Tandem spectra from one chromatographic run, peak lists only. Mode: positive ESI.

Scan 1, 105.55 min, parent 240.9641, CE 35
(197.0202, 2)
(199.1472, 4)
(208.9094, 2)
(213.2271, 4)
(222.9057, 100)
(224.9818, 4)

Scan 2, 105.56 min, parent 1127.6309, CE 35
(906.2457, 88)
(1023.5338, 42)
(1056.5989, 21)
(1065.5942, 37)
(1068.3250, 100)
(1084.6898, 17)
(1090.2697, 51)
(1099.6748, 20)
(1100.8630, 36)
(1112.5038, 80)
(1113.4424, 45)
(1116.5641, 69)

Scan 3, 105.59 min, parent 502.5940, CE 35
(442.3089, 5)
(456.0004, 5)
(457.7769, 12)
(458.8922, 12)
(460.9103, 22)
(461.8208, 10)
(471.1319, 19)
(473.1797, 8)
(474.0693, 8)
(475.0949, 7)
(481.8939, 15)
(484.1053, 100)
(484.9759, 44)
(486.0618, 25)
(487.2098, 79)
(488.0894, 20)
(493.1762, 24)
(494.2330, 11)

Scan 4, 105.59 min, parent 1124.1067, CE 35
(991.2451, 100)
(1035.7202, 14)
(1064.3303, 73)
(1070.9746, 34)
(1078.5544, 27)
(1087.7651, 7)

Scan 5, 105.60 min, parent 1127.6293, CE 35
(897.9242, 33)
(1086.3483, 20)
(1105.6094, 100)

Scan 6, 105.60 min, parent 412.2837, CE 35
(227.1294, 6)
(319.3781, 19)
(337.2914, 90)
(341.0407, 5)
(352.7155, 8)
(367.2704, 8)
(368.1282, 20)
(368.9861, 6)
(369.8214, 8)
(370.9455, 4)
(384.2852, 9)
(389.1806, 8)
(393.9029, 85)
(394.9544, 70)
(396.2555, 35)
(396.9599, 100)
(402.8529, 17)
(408.8126, 4)

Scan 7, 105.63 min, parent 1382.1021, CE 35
(1308.3455, 100)
(1367.0319, 20)

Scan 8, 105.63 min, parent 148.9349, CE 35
(121.0015, 3)
(130.8583, 100)
(132.8266, 96)

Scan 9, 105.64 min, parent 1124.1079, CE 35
(792.6481, 43)
(892.1772, 26)
(963.5966, 7)
(974.4977, 31)
(991.6576, 74)
(992.3542, 12)
(1018.5974, 9)
(1105.4736, 100)
(1109.6561, 47)

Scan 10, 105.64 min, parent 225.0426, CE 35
(169.1809, 2)
(183.0084, 2)
(194.9287, 3)
(197.0485, 5)
(206.9988, 100)
(208.9403, 97)
(211.0999, 10)

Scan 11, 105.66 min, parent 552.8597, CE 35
(491.5130, 16)
(493.1805, 10)
(501.2276, 12)
(509.7646, 22)
(510.9488, 31)
(511.8611, 29)
(516.1589, 21)
(517.3827, 28)
(525.5501, 9)
(531.8875, 16)
(534.2432, 100)
(535.0934, 60)
(535.9653, 19)
(537.1841, 49)
(538.0687, 27)
(538.8809, 19)
(543.4129, 18)
(545.8713, 10)

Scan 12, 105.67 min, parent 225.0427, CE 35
(169.1534, 3)
(183.0849, 3)
(197.0765, 5)
(206.9243, 100)
(207.9279, 3)
(208.9628, 98)
(211.1096, 6)

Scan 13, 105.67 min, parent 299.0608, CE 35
(201.2183, 2)
(241.7416, 3)
(254.9326, 2)
(257.0068, 4)
(270.9962, 9)
(280.9385, 100)
(281.9706, 8)
(282.9794, 6)
(289.1362, 4)
(290.1958, 3)

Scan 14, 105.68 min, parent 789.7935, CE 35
(643.8436, 29)
(713.7944, 34)
(718.0207, 33)
(733.3353, 17)
(743.6784, 39)
(745.5375, 44)
(746.8705, 22)
(748.6335, 20)
(752.2070, 33)
(758.0956, 50)
(759.2965, 25)
(763.8557, 27)
(765.7283, 18)
(771.6324, 19)
(774.6574, 73)
(775.5707, 41)
(777.8017, 44)
(781.9140, 100)

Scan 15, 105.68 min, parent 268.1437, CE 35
(182.1392, 4)
(184.2274, 2)
(212.1502, 100)
(249.8521, 42)
(251.0097, 3)
(252.0359, 21)
(252.9494, 6)

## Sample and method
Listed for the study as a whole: Petroselinum crispum, blank sample
MS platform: LTQ-FT (Thermo Fisher Scientific)
This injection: tissue: root; treatment: cultivation shelf grown; organism: Petroselinum crispum; cultivar: Paramount
Study: LC-MS analysis of parsley
